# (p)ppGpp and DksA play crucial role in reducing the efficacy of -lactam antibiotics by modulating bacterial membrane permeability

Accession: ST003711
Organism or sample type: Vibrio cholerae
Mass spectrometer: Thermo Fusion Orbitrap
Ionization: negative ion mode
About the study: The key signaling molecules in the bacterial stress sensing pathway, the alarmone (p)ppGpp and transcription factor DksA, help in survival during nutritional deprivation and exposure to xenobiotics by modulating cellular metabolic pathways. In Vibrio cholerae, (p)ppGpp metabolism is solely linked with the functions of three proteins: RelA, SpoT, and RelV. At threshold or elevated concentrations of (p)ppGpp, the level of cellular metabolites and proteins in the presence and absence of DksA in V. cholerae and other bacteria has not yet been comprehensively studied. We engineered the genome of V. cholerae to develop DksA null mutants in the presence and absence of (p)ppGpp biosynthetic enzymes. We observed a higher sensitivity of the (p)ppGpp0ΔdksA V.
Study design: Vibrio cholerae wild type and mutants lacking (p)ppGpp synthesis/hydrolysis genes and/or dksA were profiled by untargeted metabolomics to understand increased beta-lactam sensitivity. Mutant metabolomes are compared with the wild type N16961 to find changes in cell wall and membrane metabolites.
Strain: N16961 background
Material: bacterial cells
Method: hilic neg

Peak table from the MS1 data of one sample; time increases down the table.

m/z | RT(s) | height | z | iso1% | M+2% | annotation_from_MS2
132.8677 | 3 | 2.3e5 | - | - | - |
134.8647 | 3 | 1.2e5 | - | - | - |
134.8659 | 3 | 8.2e4 | - | - | - |
160.8419 | 12 | 2.1e5 | 1 | 3 | 90 |
164.8360 | 14 | 6.6e4 | - | - | - |
116.9284 | 49 | 2.5e5 | - | - | - |
666.0600 | 51 | 3.2e5 | 1 | 41 | - |
421.2267 | 53 | 1.5e6 | 1 | 21 | 4 | C20H37O7S-
473.2827 | 53 | 1.0e6 | 1 | 30 | 4 | C28H42O4P-
321.2107 | 53 | 1.2e5 | - | - | - |
349.1093 | 53 | 5.2e4 | - | - | - |
265.1481 | 54 | 1.1e7 | 1 | 13 | 4 | C12H26O4S [M-H]-
325.1844 | 54 | 8.5e6 | 1 | 19 | 4 |
339.2000 | 54 | 6.3e6 | 1 | 21 | 4 |
311.1688 | 54 | 6.1e6 | 1 | 18 | 4 |
485.2826 | 54 | 3.2e6 | 1 | 32 | 5 |
293.1794 | 54 | 3.1e6 | 1 | 15 | 4 | C14H29O4S-
309.1744 | 54 | 1.1e6 | 1 | 14 | - |
353.2004 | 54 | 4.8e5 | 1 | 15 | 5 |
337.2056 | 54 | 3.2e5 | 1 | 16 | - |
659.4660 | 54 | 1.5e5 | - | - | - |
397.2266 | 54 | 1.5e5 | - | - | - |
197.8079 | 54 | 1.2e5 | - | - | - |
381.2317 | 54 | 1.1e5 | 1 | 19 | - |
195.8109 | 54 | 1.1e5 | - | - | - |
353.2155 | 54 | 1.0e5 | - | - | - |
423.1614 | 54 | 8.5e4 | - | - | - |
409.1458 | 54 | 8.0e4 | - | - | - |
363.1251 | 54 | 6.1e4 | - | - | - |
337.1845 | 54 | 5.9e4 | - | - | - |
199.8050 | 54 | 5.9e4 | - | - | - |
685.4816 | 54 | 5.0e4 | - | - | - |
297.1531 | 56 | 1.8e6 | 1 | 16 | 4 | C16H25O3S-
307.1588 | 56 | 6.9e4 | - | - | - |
441.2528 | 56 | 6.0e4 | - | - | - |
323.1690 | 56 | 6.0e4 | - | - | - |
719.4869 | 58 | 1.2e7 | 1 | 42 | 10 | PG 32:1, C38H73O10P [M-H]-
745.5025 | 58 | 3.3e6 | 1 | 44 | 27 | PG 34:2, C40H75O10P [M-H]-
717.4717 | 58 | 2.2e6 | 1 | 43 | - | PG 32:2, C38H71O10P [M-H]-
693.4713 | 58 | 2.2e6 | 1 | 38 | 8 |
691.4558 | 58 | 7.4e5 | 1 | 39 | - | PG 30:1, C36H69O10P [M-H]-
339.2540 | 58 | 2.4e5 | 1 | 20 | - |
773.5339 | 58 | 1.9e5 | 1 | 45 | - | PG 36:2, C42H79O10P [M-H]-
275.1688 | 58 | 1.9e5 | - | - | - | C14H27O3S-
759.5184 | 58 | 8.9e4 | 1 | 36 | - |
817.4643 | 58 | 6.2e4 | - | - | - |
733.5028 | 58 | 5.8e4 | - | - | - |
351.2905 | 60 | 4.0e5 | - | - | - |
339.3269 | 60 | 2.5e5 | - | - | - |
665.4403 | 60 | 1.5e5 | - | - | - |
735.4818 | 60 | 5.9e4 | - | - | - |
283.2643 | 62 | 4.4e7 | 1 | 19 | 2 |
112.9854 | 62 | 1.7e6 | - | - | - |
269.2487 | 62 | 1.5e6 | 1 | 17 | - | C17H33O2-
311.2957 | 62 | 7.9e5 | 1 | 24 | - |
134.8945 | 62 | 7.3e5 | - | - | - |
126.9049 | 62 | 6.3e5 | - | - | - |
443.2473 | 62 | 6.2e5 | - | - | - |
381.2414 | 62 | 3.8e5 | - | - | - |
297.2799 | 62 | 3.3e5 | - | - | - |
136.8915 | 62 | 2.5e5 | - | - | - |
68.9955 | 62 | 2.4e5 | - | - | - |
295.2644 | 62 | 2.3e5 | - | - | - |
323.2593 | 62 | 2.1e5 | - | - | - |
301.2385 | 62 | 1.3e5 | - | - | - |
643.4344 | 62 | 1.0e5 | - | - | - |
671.4662 | 62 | 9.9e4 | 1 | 36 | - |
379.2257 | 62 | 9.0e4 | - | - | - |
239.1289 | 62 | 8.8e4 | - | - | - |
255.2330 | 63 | 4.2e7 | 1 | 17 | 1 |
253.2176 | 63 | 3.8e7 | 1 | 17 | - |
393.2777 | 63 | 1.2e7 | 1 | 22 | 31 |
281.2488 | 63 | 8.7e6 | 1 | 18 | - |
613.5412 | 63 | 4.6e6 | 1 | 37 | - | C37H73O6-
611.5254 | 63 | 2.9e6 | 1 | 37 | - |
658.5166 | 63 | 6.0e5 | - | - | - |
445.3534 | 63 | 5.6e5 | 1 | 25 | - |
241.2175 | 63 | 4.7e5 | 1 | 13 | - |
353.2100 | 63 | 3.7e5 | - | - | - |
251.2020 | 63 | 2.8e5 | - | - | - |
351.1945 | 63 | 2.7e5 | - | - | - |
645.4504 | 63 | 1.7e5 | 1 | 39 | - |
267.2331 | 63 | 1.3e5 | - | - | - |
421.3085 | 63 | 9.9e4 | - | - | - |
279.2333 | 63 | 8.2e4 | - | - | - |
313.0787 | 63 | 7.3e4 | - | - | - |
239.2019 | 63 | 7.0e4 | - | - | - |
431.3372 | 63 | 6.1e4 | - | - | - |
417.4318 | 63 | 5.9e4 | - | - | - |
305.1890 | 63 | 5.4e4 | - | - | - |
299.2229 | 63 | 5.2e4 | - | - | - |
389.2911 | 65 | 9.2e7 | 1 | 23 | 3 |
417.3222 | 65 | 8.0e7 | 1 | 25 | 4 | C23H45O6-
374.2451 | 65 | 2.4e7 | 1 | 22 | 2 | C21H32N3O3-
434.2659 | 65 | 2.3e7 | 1 | 24 | 3 |
227.2017 | 65 | 2.3e7 | 1 | 16 | 1 |
403.3065 | 65 | 7.5e6 | 1 | 25 | 3 |
375.2752 | 65 | 7.4e6 | 1 | 20 | 2 |
365.2466 | 65 | 6.0e6 | 1 | 21 | 31 |
400.3068 | 65 | 4.9e6 | 1 | 22 | 3 |
372.2758 | 65 | 4.5e6 | 1 | 22 | - |
585.5099 | 65 | 4.4e6 | 1 | 35 | 8 | C35H69O6-
269.2124 | 65 | 3.6e6 | 1 | 15 | - |
410.2217 | 65 | 2.8e6 | 1 | 21 | 29 |
557.4785 | 65 | 2.5e6 | - | - | - | C33H65O6-
583.4943 | 65 | 2.1e6 | 1 | 38 | - |
225.1862 | 65 | 1.5e6 | 1 | 13 | - | C14H25O2-
630.4854 | 65 | 1.2e6 | 1 | 40 | 9 |
628.4695 | 65 | 1.2e6 | 1 | 37 | - |
602.4539 | 65 | 1.1e6 | 1 | 41 | - |
390.2402 | 65 | 6.8e5 | 1 | 23 | - |
669.4380 | 65 | 6.3e5 | 1 | 52 | - |
297.2436 | 65 | 5.0e5 | 1 | 18 | - |
271.2280 | 65 | 4.4e5 | 1 | 19 | - |
301.1661 | 65 | 3.6e5 | - | - | - |
116.9283 | 65 | 3.3e5 | - | - | - |
361.1875 | 65 | 3.2e5 | - | - | - |
749.4975 | 65 | 2.5e5 | 1 | 46 | - |
325.1789 | 65 | 2.5e5 | 1 | 16 | - |
277.1811 | 65 | 1.3e5 | - | - | - |
391.3431 | 65 | 1.3e5 | - | - | - |
387.2549 | 65 | 1.2e5 | - | - | - |
627.5201 | 65 | 1.1e5 | - | - | - |
100.7354 | 65 | 9.9e4 | - | - | - |
809.5192 | 65 | 8.2e4 | - | - | - |
337.1788 | 65 | 7.9e4 | - | - | - |
295.2278 | 65 | 7.7e4 | - | - | - |
213.1860 | 65 | 7.6e4 | - | - | - |
233.1547 | 65 | 7.4e4 | 1 | 18 | - |
408.2071 | 65 | 6.8e4 | - | - | - |
415.3066 | 65 | 5.7e4 | - | - | - |
337.1429 | 65 | 5.1e4 | - | - | - |
473.2180 | 67 | 2.8e7 | 1 | 29 | 5 |
420.2503 | 67 | 4.5e6 | 1 | 25 | 3 |
361.2599 | 67 | 8.1e5 | 1 | 17 | - | C19H37O6-
199.1704 | 67 | 5.9e5 | - | - | - |
293.1760 | 67 | 4.2e5 | 1 | 17 | - |
239.0598 | 67 | 3.7e5 | - | - | - |
241.1810 | 67 | 3.3e5 | 1 | 18 | - |
243.1967 | 67 | 3.1e5 | - | - | - |
267.1968 | 67 | 1.6e5 | 1 | 18 | - |
137.0243 | 67 | 1.4e5 | - | - | - |
785.4747 | 67 | 1.2e5 | - | - | - |
491.3590 | 67 | 1.2e5 | - | - | - |
824.4268 | 67 | 1.2e5 | - | - | - |
309.1707 | 67 | 1.0e5 | - | - | - |
299.2592 | 67 | 1.0e5 | - | - | - |
347.1714 | 67 | 7.8e4 | - | - | - |
240.0594 | 67 | 7.5e4 | - | - | - |
211.1340 | 67 | 5.3e4 | - | - | - |
323.2224 | 67 | 5.1e4 | - | - | - |
459.2025 | 69 | 3.9e6 | 1 | 27 | 4 |
449.1736 | 69 | 1.7e6 | 1 | 25 | 31 |
456.2027 | 69 | 1.4e6 | 1 | 28 | 4 |
119.0348 | 69 | 3.6e5 | - | - | - |
463.3277 | 69 | 3.0e5 | - | - | - | C24H47O8-
215.1653 | 69 | 2.4e5 | - | - | - |
171.1390 | 69 | 2.0e5 | - | - | - |
152.0352 | 69 | 6.0e4 | - | - | - |
183.1026 | 70 | 7.8e5 | 1 | 10 | - | C10H15O3-
165.0408 | 70 | 5.2e5 | - | - | - |
437.2404 | 70 | 4.5e5 | 1 | 22 | - |
151.0399 | 70 | 3.0e5 | - | - | - |
157.1233 | 70 | 2.4e5 | - | - | - |
223.0285 | 70 | 1.9e5 | - | - | - |
139.1127 | 70 | 1.9e5 | - | - | - |
225.0621 | 70 | 1.5e5 | - | - | - |
233.0463 | 70 | 1.4e5 | - | - | - |
267.1141 | 70 | 7.3e4 | - | - | - |
182.0458 | 70 | 6.2e4 | - | - | - |
110.9578 | 70 | 5.6e4 | - | - | - |
483.2728 | 72 | 2.8e6 | 1 | 24 | - | LPG 16:0, C22H45O9P [M-H]-
481.2572 | 72 | 1.7e6 | 1 | 24 | - | LPG 16:1, C22H43O9P [M-H]-
509.2884 | 72 | 9.6e5 | 1 | 24 | - |
134.8945 | 72 | 5.4e5 | - | - | - |
253.1447 | 72 | 3.0e5 | 1 | 17 | - |
136.8915 | 72 | 1.6e5 | - | - | - |
144.0453 | 72 | 1.1e5 | - | - | - |
129.0555 | 72 | 1.1e5 | - | - | - |
197.8079 | 72 | 1.1e5 | - | - | - |
213.1497 | 72 | 9.6e4 | - | - | - |
163.0763 | 72 | 9.3e4 | - | - | - |
673.4635 | 72 | 7.5e4 | 2 | 84 | - |
209.1547 | 72 | 7.2e4 | - | - | - |
135.8946 | 72 | 7.0e4 | - | - | - |
146.0246 | 74 | 3.7e5 | - | - | - | C8H4NO2-
455.2417 | 74 | 2.3e5 | - | - | - | LPG 14:0, C20H41O9P [M-H]-
115.0035 | 74 | 6.7e4 | - | - | - |
187.1339 | 74 | 6.3e4 | - | - | - |
285.1263 | 76 | 9.9e4 | - | - | - |
129.0919 | 76 | 5.4e4 | - | - | - |
686.4770 | 78 | 1.5e6 | 1 | 40 | - |
714.5081 | 78 | 1.2e6 | 1 | 43 | - | PE 34:2, C39H74NO8P [M-H]-
121.0293 | 78 | 3.1e5 | 1 | 7 | - |
716.5246 | 78 | 2.9e5 | 1 | 42 | 10 | PE 34:1, C39H76NO8P [M-H]-
171.1026 | 78 | 1.4e5 | - | - | - |
348.2757 | 78 | 1.4e5 | - | - | - |
149.0607 | 78 | 7.9e4 | - | - | - |
658.4458 | 78 | 7.0e4 | 1 | 43 | - |
401.3023 | 78 | 6.6e4 | - | - | - |
